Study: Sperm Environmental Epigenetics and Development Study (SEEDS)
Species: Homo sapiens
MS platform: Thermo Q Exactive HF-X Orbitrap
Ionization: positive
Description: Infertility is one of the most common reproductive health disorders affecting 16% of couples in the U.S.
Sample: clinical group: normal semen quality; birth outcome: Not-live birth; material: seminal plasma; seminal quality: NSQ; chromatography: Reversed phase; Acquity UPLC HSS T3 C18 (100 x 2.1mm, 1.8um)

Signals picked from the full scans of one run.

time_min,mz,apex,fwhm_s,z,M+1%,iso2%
0.52,127.1231,3.1e6,9,-,-,-
0.52,274.9408,2.9e6,5,-,-,-
0.52,152.1233,2.9e6,4,-,-,-
0.52,131.5833,2.9e6,3,-,-,-
0.52,344.8755,2.8e6,4,-,-,-
0.52,284.1716,2.7e6,5,-,-,-
0.52,152.9689,2.4e6,8,-,-,-
0.52,70.9798,2.2e6,4,-,-,-
0.52,186.9580,2.1e6,5,-,-,-
0.52,179.0228,2.1e6,4,-,-,-
0.52,130.0854,2.1e6,6,-,-,-
0.52,154.9318,2.0e6,5,-,-,-
0.52,171.1004,2.0e6,4,-,-,-
0.52,246.9437,1.9e6,4,-,-,-
0.52,167.0221,1.8e6,4,-,-,-
0.52,181.0021,1.6e6,5,-,-,-
0.52,149.5975,1.5e6,4,-,-,-
0.54,129.1024,8.6e6,4,-,-,-
0.54,147.1094,4.3e6,3,-,-,-
0.54,333.2495,3.1e6,5,-,-,-
0.54,218.1864,2.0e6,6,-,-,-
0.55,272.9442,1.5e7,4,-,-,-
0.55,168.1473,2.6e6,4,-,-,-
0.57,108.9488,2.2e6,4,-,-,-
0.58,259.0641,1.4e7,4,-,-,-
0.58,185.0688,1.2e7,3,-,-,-
0.58,176.9372,2.9e6,8,-,-,-
0.58,305.1196,2.8e6,4,-,-,-
0.58,159.9675,2.6e6,4,-,-,-
0.58,283.1377,2.4e6,4,-,-,-
0.58,177.0611,1.3e6,6,-,-,-
0.60,84.0422,1.7e7,7,-,-,-
0.60,257.0620,7.5e6,3,-,-,-
0.60,116.0707,7.2e6,3,-,-,-
0.60,235.0802,6.8e6,3,-,-,-
0.62,284.1353,8.3e6,7,-,-,-
0.62,163.0714,4.1e6,3,-,-,-
0.62,190.0823,3.1e6,10,-,-,-
0.64,285.1194,2.6e6,4,-,-,-
0.65,131.0534,1.9e7,4,-,-,-
0.65,216.0632,1.3e7,4,-,-,-
0.65,85.0478,8.8e6,3,-,-,-
0.65,76.0394,7.9e6,15,-,-,-
0.65,191.0663,5.2e6,4,-,-,-
0.65,86.0964,3.4e6,4,-,-,-
0.65,126.0221,3.4e6,4,-,-,-
0.65,86.0601,1.9e6,4,-,-,-
0.65,220.0814,1.7e6,13,-,-,-
0.67,260.0529,2.2e7,4,1,7,-
0.67,385.1452,1.6e7,4,-,-,-
0.67,129.0547,1.6e7,3,-,-,-
0.67,223.0924,1.5e7,3,-,-,-
0.67,309.1291,1.3e7,4,-,-,-
0.67,165.0758,1.3e7,3,-,-,-
0.67,124.0394,1.2e7,3,-,-,-
0.67,81.0336,1.1e7,4,-,-,-
0.67,247.0576,1.0e7,3,-,-,-
0.67,173.0210,8.8e6,3,-,-,-
0.67,147.0653,8.2e6,4,-,-,-
0.67,335.0735,7.0e6,3,-,-,-
0.67,111.0441,6.8e6,3,-,-,-
0.67,170.0448,6.2e6,4,-,-,-
0.67,252.1077,5.3e6,4,-,-,-
0.67,83.0492,3.5e6,3,-,-,-
0.67,317.0627,3.3e6,9,-,-,-
0.67,226.0807,3.3e6,4,-,-,-
0.67,291.1186,3.0e6,4,-,-,-
0.67,217.0819,2.6e6,7,-,-,-
0.68,87.0441,1.7e7,4,-,-,-
0.68,115.0388,1.6e7,4,-,-,-
0.68,519.2161,1.5e7,3,-,-,-
0.68,128.0424,1.5e7,3,-,-,-
0.68,163.0601,1.3e7,4,-,-,-
0.68,187.0714,9.9e6,7,-,-,-
0.68,86.0318,9.3e6,4,-,-,-
0.68,292.1138,8.1e6,3,-,-,-
0.68,155.0105,8.1e6,6,-,-,-
0.68,369.1503,7.9e6,4,-,-,-
0.68,319.1246,6.9e6,3,-,-,-
0.68,365.1053,6.9e6,4,-,-,-
0.68,117.0547,6.6e6,7,-,-,-
0.68,98.0318,6.4e6,4,-,-,-
0.68,119.0340,5.9e6,5,-,-,-
0.68,101.0234,5.9e6,4,-,-,-
0.68,159.0653,5.5e6,4,-,-,-
0.68,112.9999,5.0e6,4,-,-,-
0.68,180.0867,4.1e6,6,-,-,-
0.68,123.0652,4.1e6,3,-,-,-
0.68,105.0547,3.7e6,3,-,-,-
0.68,133.0496,2.4e6,6,-,-,-
0.68,83.0604,2.4e6,6,-,-,-
0.68,264.1077,1.7e6,8,-,-,-
0.68,143.0336,1.7e6,5,-,-,-
0.68,234.0972,1.5e6,7,-,-,-
0.68,142.0500,1.3e6,14,-,-,-
0.68,127.0503,1.1e6,13,-,-,-
0.68,149.0446,1.0e6,11,-,-,-
0.70,277.1399,2.0e7,4,-,-,-
0.70,94.0652,1.7e7,4,-,-,-
0.70,132.0664,9.7e6,3,-,-,-
0.70,208.6021,7.3e6,3,-,-,-
0.70,87.0793,6.8e6,4,-,-,-
0.70,132.0632,5.8e6,4,-,-,-
0.70,132.1003,3.5e6,4,-,-,-
0.70,91.0584,2.0e6,6,-,-,-
0.72,310.1131,1.5e7,5,1,10,-
0.72,116.0685,8.7e6,4,-,-,-
0.72,157.0609,7.2e6,3,-,-,-
0.72,511.1638,4.9e6,4,-,-,-
0.72,93.0547,4.9e6,3,-,-,-
0.72,75.0441,4.6e6,4,-,-,-
0.72,173.0421,4.0e6,5,-,-,-
0.72,250.0921,1.7e6,6,-,-,-
0.72,261.1192,9.3e5,11,-,-,-
0.73,366.1394,2.3e7,5,1,12,-
0.73,139.0584,2.1e7,5,-,-,-
0.73,98.0601,1.4e7,5,-,-,-
0.73,110.0714,1.1e7,7,-,-,-
0.73,145.0690,8.2e6,5,-,-,-
0.73,302.0981,8.0e6,4,-,-,-
0.73,512.1977,7.9e6,4,-,-,-
0.73,235.1189,7.2e6,5,-,-,-
0.73,414.1618,6.1e6,4,-,-,-
0.73,341.1553,6.0e6,5,-,-,-
0.73,108.0444,5.9e6,5,-,-,-
0.73,123.0554,5.5e6,3,-,-,-
0.73,207.5846,3.3e6,7,-,-,-
0.73,156.0656,3.0e6,7,-,-,-
0.73,270.1083,2.7e6,4,-,-,-
0.73,80.0495,2.4e6,7,-,-,-
0.73,245.0769,2.1e6,7,-,-,-
0.73,138.0581,1.7e6,5,-,-,-
0.73,150.0551,1.1e6,6,-,-,-
0.73,109.0761,6.9e5,12,-,-,-
0.75,287.2440,1.6e7,3,-,-,-
0.75,176.0918,1.5e7,8,-,-,-
0.75,144.1259,1.1e7,3,-,-,-
0.75,231.0970,9.1e6,4,-,-,-
0.75,178.0711,8.4e6,6,-,-,-
0.75,376.1463,8.4e6,4,-,-,-
0.75,241.0707,7.0e6,7,-,-,-
0.75,263.0873,5.6e6,4,-,-,-
0.75,218.1499,3.6e6,11,-,-,-
0.75,140.0707,3.5e6,7,-,-,-
0.75,114.0551,3.4e6,11,-,-,-
0.75,322.0219,3.4e6,4,-,-,-
0.75,100.0757,2.4e6,6,-,-,-
0.75,100.0394,2.3e6,14,-,-,-
0.75,144.1016,1.4e6,7,-,-,-
0.75,248.1605,1.3e6,9,-,-,-
0.75,171.1492,1.3e6,14,-,-,-
0.75,321.0139,1.2e6,4,-,-,-
0.75,285.1191,8.0e5,8,-,-,-
0.76,384.1500,1.5e7,3,-,-,-
0.76,238.0379,1.4e7,4,-,-,-
0.76,203.1027,1.0e7,6,-,-,-
0.76,530.2085,1.0e7,3,-,-,-
0.76,246.0907,9.3e6,3,-,-,-
0.76,552.1905,8.5e6,3,-,-,-
0.76,131.1177,7.7e6,3,-,-,-
0.76,335.0947,6.1e6,2,-,-,-
0.76,115.0390,5.4e6,6,-,-,-
0.76,296.6511,4.3e6,4,-,-,-
0.76,406.1320,2.3e6,6,-,-,-
0.76,318.1296,2.1e6,4,-,-,-
0.76,95.0604,8.7e5,13,-,-,-
0.78,146.1176,2.1e7,3,-,-,-
0.78,534.2522,1.2e7,3,-,-,-
0.78,110.0602,7.9e6,4,-,-,-
0.78,191.0663,5.4e6,4,-,-,-
0.78,424.8569,3.0e6,4,-,-,-
0.78,246.1084,2.9e6,6,-,-,-
0.78,363.1509,1.9e6,6,-,-,-
0.78,190.1074,1.8e6,11,-,-,-
0.78,201.1234,1.0e6,18,-,-,-
0.78,204.1342,8.8e5,7,-,-,-
0.79,134.1176,1.1e7,8,-,-,-
0.79,139.5311,3.1e6,4,-,-,-
0.79,314.0845,2.5e6,5,-,-,-
0.79,364.1349,2.5e6,3,-,-,-
0.79,220.5574,1.6e6,7,-,-,-
0.79,97.0397,1.0e6,54,-,-,-
0.79,89.0597,1.0e6,66,-,-,-
0.79,306.0495,9.2e5,6,-,-,-
0.81,190.0711,2.2e7,4,-,-,-
0.81,274.0919,1.8e7,9,1,11,-
0.81,169.0608,7.9e6,14,-,-,-
0.81,102.1152,5.2e6,9,-,-,-
0.81,90.0914,4.9e6,17,-,-,-
0.81,657.2355,3.5e6,6,-,-,-
0.81,85.0886,1.8e6,10,-,-,-
0.81,232.0815,1.7e6,6,-,-,-
0.81,249.0281,1.4e6,4,-,-,-
0.81,160.0606,1.4e6,6,-,-,-
0.81,247.0424,6.8e5,4,-,-,-
0.82,115.0390,1.9e7,5,-,-,-
0.82,212.0077,1.3e7,3,-,-,-
0.82,84.0808,1.1e7,13,1,5,-
0.82,128.0707,1.1e7,43,1,7,-
0.82,103.0390,9.9e6,31,-,-,-
